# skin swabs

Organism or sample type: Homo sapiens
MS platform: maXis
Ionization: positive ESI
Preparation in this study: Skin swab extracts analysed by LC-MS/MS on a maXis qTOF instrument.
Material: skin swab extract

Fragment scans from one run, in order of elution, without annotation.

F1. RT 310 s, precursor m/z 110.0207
87.004 ... 38; 89.013 ... 6; 110.019 ... 100

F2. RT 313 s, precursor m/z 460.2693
91.054 ... 3; 119.086 ... 72; 120.088 ... 6; 129.052 ... 4; 135.081 ... 28; 136.083 ... 4; 145.041 ... 3; 147.065 ... 4; 147.100 ... 3; 268.261 ... 3; 277.111 ... 3; 281.135 ... 16; 282.144 ... 3; 415.212 ... 100; 416.214 ... 39; 417.222 ... 9; 460.270 ... 76

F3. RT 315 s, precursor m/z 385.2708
175.108 ... 5; 185.091 ... 100; 186.096 ... 8; 203.103 ... 30; 385.269 ... 15

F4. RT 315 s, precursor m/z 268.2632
208.019 ... 100; 227.079 ... 92; 238.252 ... 93; 245.090 ... 27

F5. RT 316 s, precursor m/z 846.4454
101.060 ... 35; 102.066 ... 26; 119.088 ... 31; 129.107 ... 24; 149.019 ... 20; 185.130 ... 27; 227.185 ... 22; 309.173 ... 23; 309.263 ... 32; 331.196 ... 21; 359.204 ... 23; 369.087 ... 24; 375.201 ... 29; 415.207 ... 54; 443.275 ... 26; 472.363 ... 22; 495.267 ... 35; 500.349 ... 24; 531.236 ... 22; 532.259 ... 28; 559.273 ... 29; 561.719 ... 22; 574.359 ... 24; 577.109 ... 23; 578.142 ... 26; 623.266 ... 26; 637.363 ... 29; 688.662 ... 37; 769.346 ... 28; 789.619 ... 28; 791.365 ... 32; 807.998 ... 100; 809.018 ... 27; 809.440 ... 20; 843.420 ... 23; 844.869 ... 28

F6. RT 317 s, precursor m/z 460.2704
89.058 ... 30; 113.966 ... 27; 115.037 ... 20; 115.962 ... 23; 119.088 ... 100; 120.080 ... 31; 120.089 ... 32; 127.073 ... 22; 145.051 ... 16; 172.033 ... 22; 193.094 ... 25; 193.925 ... 30; 195.125 ... 30; 212.032 ... 22; 213.984 ... 23; 228.116 ... 25; 236.935 ... 18; 281.154 ... 34; 283.174 ... 20; 296.155 ... 19; 298.229 ... 17; 307.088 ... 17; 318.189 ... 27; 335.097 ... 22; 353.195 ... 19; 377.125 ... 31; 384.299 ... 20; 394.146 ... 20; 415.205 ... 49; 417.145 ... 60; 418.119 ... 24; 418.171 ... 18; 419.206 ... 19; 441.216 ... 19; 443.207 ... 25; 444.334 ... 22

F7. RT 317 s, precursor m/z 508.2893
89.063 ... 16; 101.066 ... 17; 127.077 ... 19; 130.967 ... 10; 133.086 ... 11; 142.119 ... 11; 164.966 ... 21; 173.126 ... 14; 195.118 ... 18; 196.085 ... 13; 199.146 ... 16; 203.142 ... 12; 235.157 ... 12; 283.043 ... 19; 283.234 ... 20; 293.069 ... 24; 294.217 ... 15; 320.248 ... 13; 351.136 ... 11; 355.264 ... 15; 385.085 ... 11; 402.135 ... 13; 404.320 ... 10; 405.727 ... 12; 428.334 ... 100; 429.337 ... 14; 430.338 ... 27; 431.236 ... 10; 447.250 ... 10; 471.311 ... 9; 483.166 ... 12; 493.316 ... 10; 505.319 ... 24; 506.051 ... 9; 506.310 ... 10; 506.419 ... 19

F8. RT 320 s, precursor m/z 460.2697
87.046 ... 30; 97.099 ... 25; 119.091 ... 33; 135.115 ... 19; 145.065 ... 20; 155.039 ... 31; 169.119 ... 10; 193.914 ... 21; 195.925 ... 41; 200.015 ... 24; 213.968 ... 29; 225.152 ... 25; 234.944 ... 8; 253.175 ... 28; 254.223 ... 26; 256.027 ... 37; 256.927 ... 27; 281.128 ... 37; 296.178 ... 25; 314.282 ... 24; 365.046 ... 56; 366.244 ... 25; 373.725 ... 14; 394.132 ... 22; 405.157 ... 33; 414.171 ... 25; 414.303 ... 18; 415.214 ... 100; 416.218 ... 44; 417.152 ... 17; 419.147 ... 35; 425.279 ... 25; 440.297 ... 34; 441.784 ... 12; 457.274 ... 36; 458.277 ... 52

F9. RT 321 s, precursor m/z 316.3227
139.023 ... 2; 141.128 ... 5; 149.100 ... 8; 155.080 ... 3; 171.116 ... 8; 173.138 ... 5; 182.046 ... 1; 191.139 ... 2; 232.169 ... 3; 242.278 ... 1; 245.230 ... 4; 253.192 ... 7; 254.190 ... 3; 256.070 ... 3; 261.218 ... 3; 269.180 ... 3; 269.262 ... 4; 271.168 ... 3; 271.196 ... 7; 271.277 ... 3; 273.210 ... 6; 279.234 ... 5; 297.338 ... 1; 299.171 ... 4; 299.194 ... 3; 314.321 ... 9; 316.320 ... 100

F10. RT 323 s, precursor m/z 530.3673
95.083 ... 15; 103.074 ... 15; 115.080 ... 20; 131.069 ... 16; 173.114 ... 17; 177.079 ... 6; 196.122 ... 22; 204.001 ... 16; 208.030 ... 9; 221.115 ... 13; 221.133 ... 14; 228.046 ... 11; 229.094 ... 9; 246.142 ... 10; 261.125 ... 9; 287.151 ... 11; 303.134 ... 17; 304.101 ... 10; 323.145 ... 10; 371.089 ... 10; 383.726 ... 5; 384.231 ... 16; 394.183 ... 9; 408.081 ... 17; 413.308 ... 7; 422.315 ... 11; 438.196 ... 19; 451.246 ... 11; 458.226 ... 9; 467.111 ... 15; 475.289 ... 16; 493.263 ... 13; 497.305 ... 10; 528.387 ... 8; 528.433 ... 16; 530.368 ... 100

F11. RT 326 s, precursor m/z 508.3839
89.067 ... 5; 146.112 ... 5; 170.111 ... 4; 177.107 ... 4; 187.069 ... 6; 187.145 ... 5; 199.166 ... 6; 205.133 ... 6; 220.162 ... 4; 226.215 ... 100; 227.215 ... 8; 271.256 ... 6; 288.885 ... 5; 303.203 ... 6; 335.247 ... 6; 344.133 ... 4; 366.173 ... 9; 383.262 ... 6; 383.282 ... 5; 391.178 ... 5; 393.151 ... 7; 403.309 ... 6; 412.731 ... 4; 446.296 ... 7; 446.339 ... 4; 453.349 ... 6; 457.051 ... 4; 463.230 ... 7; 464.350 ... 21; 466.370 ... 4; 473.288 ... 4; 478.343 ... 5; 490.348 ... 7; 493.312 ... 4; 501.339 ... 6; 508.384 ... 22

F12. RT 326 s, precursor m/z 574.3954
87.047 ... 2; 133.096 ... 6; 177.110 ... 11; 184.045 ... 6; 188.108 ... 4; 193.049 ... 5; 195.136 ... 4; 227.131 ... 6; 237.080 ... 7; 237.160 ... 2; 253.138 ... 2; 255.250 ... 4; 269.140 ... 6; 271.111 ... 3; 281.179 ... 5; 288.877 ... 4; 326.129 ... 4; 328.231 ... 5; 329.134 ... 3; 359.215 ... 6; 359.305 ... 2; 367.208 ... 3; 369.214 ... 6; 399.235 ... 7; 401.224 ... 6; 432.185 ... 4; 484.278 ... 5; 497.393 ... 3; 508.130 ... 2; 515.372 ... 3; 524.064 ... 4; 553.108 ... 4; 555.431 ... 5; 567.327 ... 3; 571.358 ... 5; 574.391 ... 100

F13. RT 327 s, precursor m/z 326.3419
83.090 ... 2; 89.066 ... 1; 128.072 ... 3; 129.078 ... 2; 142.942 ... 3; 145.098 ... 12; 226.215 ... 24; 227.215 ... 3; 248.258 ... 2; 249.256 ... 3; 260.207 ... 4; 261.213 ... 3; 267.269 ... 1; 270.161 ... 2; 285.278 ... 2; 289.250 ... 1; 313.665 ... 4; 322.845 ... 2; 326.341 ... 100

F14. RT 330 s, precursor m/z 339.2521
201.160 ... 13; 214.145 ... 14; 261.176 ... 2; 269.051 ... 17; 279.157 ... 14; 302.286 ... 6; 321.239 ... 10; 337.094 ... 8; 337.231 ... 19; 339.250 ... 100

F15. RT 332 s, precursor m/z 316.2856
89.058 ... 33; 111.080 ... 41; 115.074 ... 44; 121.101 ... 34; 149.140 ... 40; 154.102 ... 27; 159.078 ... 22; 181.122 ... 28; 189.126 ... 54; 193.116 ... 19; 199.142 ... 33; 201.196 ... 14; 211.110 ... 30; 211.148 ... 28; 213.162 ... 35; 223.064 ... 23; 226.220 ... 29; 229.013 ... 11; 233.128 ... 64; 236.983 ... 39; 243.032 ... 37; 244.213 ... 25; 246.162 ... 38; 253.192 ... 34; 264.257 ... 26; 271.201 ... 100; 275.113 ... 36; 281.188 ... 29; 281.263 ... 30; 299.198 ... 42; 314.159 ... 33

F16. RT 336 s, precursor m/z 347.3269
190.168 ... 5; 199.114 ... 5; 211.209 ... 6; 212.119 ... 5; 217.151 ... 3; 222.142 ... 5; 226.216 ... 100; 227.192 ... 4; 227.217 ... 16; 239.146 ... 9; 239.175 ... 5; 249.045 ... 5; 265.213 ... 4; 267.230 ... 4; 273.217 ... 4; 299.159 ... 4; 302.266 ... 79; 303.268 ... 18; 327.150 ... 4; 327.254 ... 3; 331.187 ... 3

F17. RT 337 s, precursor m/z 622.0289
103.078 ... 3; 109.102 ... 4; 117.052 ... 3; 195.118 ... 3; 224.059 ... 3; 237.155 ... 3; 254.919 ... 3; 285.946 ... 3; 289.935 ... 3; 294.160 ... 3; 308.942 ... 2; 329.196 ... 3; 331.955 ... 3; 351.964 ... 5; 361.189 ... 3; 361.248 ... 3; 363.209 ... 2; 371.174 ... 2; 371.968 ... 3; 373.958 ... 2; 415.970 ... 6; 449.771 ... 3; 453.297 ... 3; 475.988 ... 5; 477.008 ... 2; 477.983 ... 4; 488.346 ... 3; 493.295 ... 3; 539.943 ... 2; 542.895 ... 3; 558.019 ... 5; 568.275 ... 3; 618.419 ... 28; 619.422 ... 52; 620.430 ... 20; 622.028 ... 100

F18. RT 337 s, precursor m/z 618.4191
87.068 ... 1; 117.090 ... 1; 133.086 ... 2; 177.110 ... 1; 214.132 ... 1; 227.935 ... 2; 228.113 ... 2; 229.948 ... 2; 230.116 ... 1; 246.919 ... 2; 248.920 ... 2; 254.230 ... 2; 260.126 ... 2; 286.163 ... 1; 287.955 ... 1; 288.949 ... 1; 302.199 ... 1; 312.183 ... 1; 319.212 ... 1; 331.951 ... 1; 358.190 ... 1; 394.886 ... 1; 395.962 ... 1; 399.178 ... 1; 415.214 ... 1; 415.262 ... 1; 415.960 ... 1; 447.369 ... 1; 501.139 ... 1; 539.998 ... 4; 558.257 ... 2; 577.207 ... 1; 598.447 ... 2; 615.423 ... 2; 616.460 ... 1; 618.418 ... 100

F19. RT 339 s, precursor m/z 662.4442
101.058 ... 7; 101.094 ... 11; 149.022 ... 12; 173.074 ... 8; 184.131 ... 11; 199.168 ... 9; 212.130 ... 10; 217.099 ... 7; 229.119 ... 7; 251.129 ... 8; 287.218 ... 8; 293.164 ... 8; 297.238 ... 9; 302.308 ... 8; 324.231 ... 8; 327.161 ... 8; 335.219 ... 7; 355.209 ... 9; 356.191 ... 9; 361.287 ... 9; 369.172 ... 8; 388.181 ... 11; 399.176 ... 10; 421.250 ... 9; 457.246 ... 9; 457.290 ... 7; 510.279 ... 8; 590.398 ... 6; 607.943 ... 13; 629.958 ... 9; 641.837 ... 10; 643.502 ... 12; 654.943 ... 7; 659.347 ... 6; 660.487 ... 11; 662.448 ... 100

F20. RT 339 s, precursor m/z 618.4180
89.048 ... 11; 103.044 ... 15; 103.077 ... 23; 177.111 ... 15; 185.012 ... 11; 187.116 ... 14; 199.162 ... 9; 203.106 ... 12; 226.967 ... 11; 228.908 ... 13; 258.285 ... 15; 265.943 ... 9; 267.937 ... 15; 268.254 ... 8; 272.936 ... 16; 281.196 ... 11; 283.042 ... 8; 286.932 ... 10; 297.236 ... 12; 302.298 ... 15; 304.190 ... 15; 309.950 ... 10; 325.295 ... 9; 331.956 ... 11; 336.162 ... 9; 341.208 ... 9; 369.247 ... 12; 413.963 ... 7; 424.282 ... 12; 449.777 ... 13; 450.097 ... 9; 477.979 ... 10; 478.208 ... 10; 548.344 ... 9; 616.435 ... 11; 618.411 ... 100

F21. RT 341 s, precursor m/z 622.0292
118.084 ... 4; 133.086 ... 12; 206.139 ... 3; 212.915 ... 3; 226.914 ... 3; 268.982 ... 4; 269.046 ... 3; 283.232 ... 4; 289.013 ... 4; 289.937 ... 6; 293.051 ... 7; 297.174 ... 3; 302.295 ... 3; 304.320 ... 4; 315.191 ... 4; 326.305 ... 4; 329.959 ... 4; 331.947 ... 8; 393.941 ... 4; 393.970 ... 14; 397.228 ... 3; 413.970 ... 7; 415.966 ... 7; 417.112 ... 4; 440.217 ... 5; 443.221 ... 4; 455.990 ... 6; 475.991 ... 6; 477.986 ... 9; 540.007 ... 5; 558.001 ... 3; 573.341 ... 5; 582.969 ... 3; 619.419 ... 9; 620.446 ... 3; 622.029 ... 100

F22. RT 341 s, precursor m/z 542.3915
95.014 ... 7; 104.104 ... 8; 133.084 ... 6; 177.109 ... 7; 184.065 ... 5; 188.173 ... 7; 197.151 ... 5; 199.169 ... 49; 200.170 ... 19; 207.126 ... 9; 226.104 ... 6; 228.121 ... 100; 229.129 ... 6; 231.124 ... 5; 291.216 ... 5; 309.205 ... 10; 315.196 ... 6; 319.252 ... 7; 331.260 ... 9; 459.256 ... 5; 459.335 ... 8; 460.264 ... 6; 460.298 ... 5; 460.334 ... 7; 461.333 ... 5; 472.364 ... 11; 483.237 ... 5; 485.257 ... 7; 497.831 ... 5; 498.507 ... 5; 500.349 ... 13; 521.511 ... 7; 525.358 ... 27; 540.355 ... 6; 540.418 ... 7; 542.393 ... 23

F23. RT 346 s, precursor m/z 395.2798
111.926 ... 6; 185.025 ... 22; 230.146 ... 17; 239.148 ... 17; 260.169 ... 9; 278.186 ... 12; 279.210 ... 14; 281.301 ... 19; 293.081 ... 19; 296.291 ... 21; 296.322 ... 16; 299.196 ... 13; 308.251 ... 14; 311.248 ... 20; 317.273 ... 27; 343.217 ... 13; 357.119 ... 12; 377.199 ... 13; 377.313 ... 14; 379.310 ... 46; 395.283 ... 100

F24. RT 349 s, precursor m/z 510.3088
385.291 ... 35; 386.294 ... 6; 429.318 ... 100; 430.322 ... 32; 465.249 ... 4; 508.355 ... 3

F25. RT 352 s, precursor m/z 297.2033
111.068 ... 70; 176.112 ... 63; 212.039 ... 100; 257.237 ... 78; 261.210 ... 45; 279.174 ... 55; 280.018 ... 45

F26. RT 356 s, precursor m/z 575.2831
85.098 ... 2; 89.062 ... 3; 91.080 ... 2; 117.092 ... 2; 123.117 ... 2; 133.085 ... 5; 163.140 ... 3; 177.109 ... 6; 199.016 ... 2; 221.136 ... 2; 229.213 ... 2; 258.243 ... 3; 273.224 ... 2; 301.092 ... 2; 301.274 ... 2; 319.226 ... 32; 320.226 ... 4; 358.211 ... 2; 415.265 ... 2; 425.356 ... 2; 455.328 ... 3; 456.333 ... 3; 495.324 ... 3; 495.385 ... 24; 496.112 ... 2; 496.394 ... 6; 496.412 ... 6; 497.419 ... 4; 555.398 ... 3; 561.352 ... 2; 566.370 ... 2; 572.426 ... 6; 572.871 ... 2; 573.340 ... 3; 573.440 ... 5; 575.282 ... 100

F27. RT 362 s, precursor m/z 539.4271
221.132 ... 3; 227.201 ... 4; 240.230 ... 100; 241.232 ... 15; 254.248 ... 59; 255.249 ... 22; 461.258 ... 3; 494.391 ... 3; 494.419 ... 4; 522.400 ... 70; 523.399 ... 16; 524.411 ... 4; 536.414 ... 12; 537.302 ... 4; 537.409 ... 9

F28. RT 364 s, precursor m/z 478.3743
81.068 ... 5; 102.068 ... 4; 167.987 ... 4; 189.148 ... 4; 207.072 ... 4; 207.124 ... 4; 211.205 ... 4; 237.076 ... 4; 240.234 ... 16; 241.236 ... 9; 245.143 ... 3; 247.172 ... 4; 254.248 ... 4; 276.213 ... 3; 287.224 ... 3; 294.055 ... 4; 355.281 ... 27; 377.321 ... 6; 394.359 ... 5; 399.309 ... 100; 400.311 ... 30; 400.368 ... 4; 434.351 ... 5; 435.229 ... 4; 435.268 ... 4; 436.246 ... 4; 441.351 ... 3; 448.366 ... 3; 478.368 ... 21

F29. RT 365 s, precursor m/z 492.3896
133.087 ... 4; 239.171 ... 5; 254.247 ... 100; 255.250 ... 27; 355.282 ... 15; 389.259 ... 4; 435.238 ... 5; 437.340 ... 4; 448.209 ... 4; 450.376 ... 4; 451.202 ... 13; 452.202 ... 4; 472.344 ... 4; 478.381 ... 5; 489.365 ... 5; 490.650 ... 3; 492.384 ... 27

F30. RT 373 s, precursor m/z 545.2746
133.085 ... 14; 155.098 ... 3; 171.102 ... 3; 177.114 ... 10; 178.108 ... 5; 191.056 ... 2; 227.229 ... 2; 228.124 ... 5; 229.127 ... 2; 239.157 ... 2; 265.098 ... 2; 271.265 ... 2; 277.222 ... 2; 283.180 ... 10; 284.180 ... 2; 289.208 ... 2; 309.276 ... 2; 314.012 ... 2; 377.243 ... 2; 399.303 ... 3; 400.303 ... 2; 421.348 ... 3; 422.373 ... 5; 425.333 ... 6; 465.332 ... 2; 465.378 ... 45; 466.395 ... 15; 467.374 ... 3; 467.415 ... 8; 486.337 ... 2; 527.354 ... 2; 542.406 ... 3; 542.480 ... 3; 543.253 ... 3; 543.499 ... 2; 545.270 ... 100

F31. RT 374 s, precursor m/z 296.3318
105.070 ... 1; 175.146 ... 1; 189.119 ... 1; 277.217 ... 6; 280.265 ... 1; 294.312 ... 1; 296.329 ... 100

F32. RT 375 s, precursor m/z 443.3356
85.096 ... 3; 97.101 ... 5; 107.067 ... 4; 109.101 ... 3; 130.085 ... 4; 161.130 ... 7; 163.146 ... 3; 178.113 ... 4; 181.161 ... 4; 195.119 ... 3; 208.938 ... 4; 210.138 ... 3; 227.191 ... 3; 245.221 ... 3; 259.200 ... 3; 263.236 ... 3; 273.214 ... 2; 282.236 ... 4; 315.181 ... 4; 317.060 ... 3; 325.246 ... 3; 344.125 ... 3; 362.327 ... 3; 363.269 ... 3; 363.311 ... 27; 365.195 ... 3; 365.311 ... 3; 377.175 ... 4; 397.292 ... 2; 406.332 ... 3; 407.330 ... 4; 423.315 ... 4; 440.325 ... 6; 440.366 ... 3; 441.341 ... 15; 443.333 ... 100

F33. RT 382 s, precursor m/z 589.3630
133.085 ... 15; 175.093 ... 3; 177.111 ... 7; 221.140 ... 3; 247.205 ... 6; 291.231 ... 3; 327.197 ... 11; 404.219 ... 5; 509.404 ... 100; 510.408 ... 25; 511.401 ... 4; 573.397 ... 11

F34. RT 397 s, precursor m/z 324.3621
111.122 ... 3; 123.117 ... 3; 135.122 ... 2; 151.148 ... 3; 296.334 ... 4; 319.973 ... 2; 322.343 ... 2; 324.360 ... 100

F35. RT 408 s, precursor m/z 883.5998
89.058 ... 3; 131.064 ... 4; 177.115 ... 6; 221.131 ... 2; 222.882 ... 4; 228.123 ... 3; 312.365 ... 6; 313.367 ... 4; 405.220 ... 3; 493.924 ... 2; 556.146 ... 3; 562.318 ... 2; 580.316 ... 3; 589.301 ... 2; 592.293 ... 2; 603.304 ... 2; 624.404 ... 2; 624.766 ... 4; 633.295 ... 3; 640.250 ... 4; 699.034 ... 3; 732.334 ... 2; 751.534 ... 4; 753.446 ... 2; 761.582 ... 3; 766.291 ... 2; 777.348 ... 3; 821.412 ... 2; 864.735 ... 3; 866.614 ... 2; 879.650 ... 6; 879.698 ... 4; 880.672 ... 4; 881.476 ... 3; 881.590 ... 7; 883.594 ... 100

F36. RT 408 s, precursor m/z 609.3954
89.060 ... 6; 133.084 ... 4; 177.116 ... 6; 228.122 ... 7; 234.101 ... 4; 240.233 ... 5; 241.056 ... 4; 257.132 ... 4; 259.207 ... 6; 271.261 ... 6; 306.191 ... 3; 327.199 ... 4; 352.314 ... 7; 377.255 ... 5; 423.297 ... 4; 458.908 ... 5; 469.742 ... 5; 472.375 ... 7; 481.367 ... 5; 509.265 ... 3; 509.405 ... 6; 526.319 ... 12; 526.541 ... 4; 531.290 ... 5; 531.382 ... 35; 532.347 ... 8; 553.435 ... 4; 567.067 ... 4; 570.903 ... 3; 593.336 ... 8; 593.498 ... 6; 594.456 ... 5; 606.406 ... 9; 607.325 ... 17; 607.417 ... 11; 609.394 ... 100

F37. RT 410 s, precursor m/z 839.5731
177.106 ... 32; 193.046 ... 26; 206.070 ... 17; 312.358 ... 34; 386.149 ... 18; 398.083 ... 23; 413.711 ... 17; 426.222 ... 13; 437.241 ... 19; 455.233 ... 21; 486.255 ... 13; 512.294 ... 18; 521.202 ... 29; 539.215 ... 14; 567.180 ... 21; 601.772 ... 23; 607.083 ... 23; 634.320 ... 29; 651.642 ... 15; 676.114 ... 24; 709.425 ... 25; 721.348 ... 14; 755.031 ... 15; 757.405 ... 15; 779.426 ... 14; 779.564 ... 22; 779.841 ... 14; 781.538 ... 29; 818.856 ... 20; 824.552 ... 21; 835.627 ... 20; 836.553 ... 31; 836.623 ... 66; 837.334 ... 19; 837.561 ... 100; 837.660 ... 21

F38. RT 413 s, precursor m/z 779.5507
115.111 ... 1; 117.086 ... 1; 193.046 ... 1; 205.142 ... 1; 223.138 ... 1; 281.105 ... 1; 312.359 ... 3; 337.227 ... 1; 381.220 ... 2; 397.255 ... 1; 405.244 ... 1; 418.258 ... 1; 520.350 ... 1; 521.208 ... 1; 573.299 ... 1; 619.415 ... 1; 649.915 ... 1; 653.443 ... 1; 659.495 ... 1; 663.433 ... 1; 663.469 ... 2; 678.492 ... 1; 693.988 ... 1; 699.108 ... 1; 707.517 ... 1; 708.487 ... 1; 725.412 ... 1; 735.480 ... 2; 736.486 ... 1; 738.143 ... 1; 747.496 ... 1; 775.608 ... 2; 776.539 ... 1; 777.462 ... 1; 777.538 ... 4; 779.547 ... 100

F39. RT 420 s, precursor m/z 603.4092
89.021 ... 2; 115.111 ... 2; 123.111 ... 2; 128.148 ... 1; 133.087 ... 6; 163.151 ... 2; 168.014 ... 2; 201.161 ... 2; 215.201 ... 1; 222.139 ... 2; 229.208 ... 2; 249.166 ... 2; 255.236 ... 2; 257.102 ... 2; 257.226 ... 16; 262.054 ... 2; 272.705 ... 2; 286.065 ... 2; 287.194 ... 2; 288.050 ... 2; 291.216 ... 2; 302.241 ... 1; 303.240 ... 3; 304.237 ... 2; 317.265 ... 2; 367.155 ... 2; 375.175 ... 2; 376.185 ... 2; 496.315 ... 2; 537.287 ... 2; 543.686 ... 2; 555.865 ... 2; 600.449 ... 3; 600.498 ... 2; 601.434 ... 2; 603.407 ... 100

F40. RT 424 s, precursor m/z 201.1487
145.101 ... 22; 201.146 ... 100
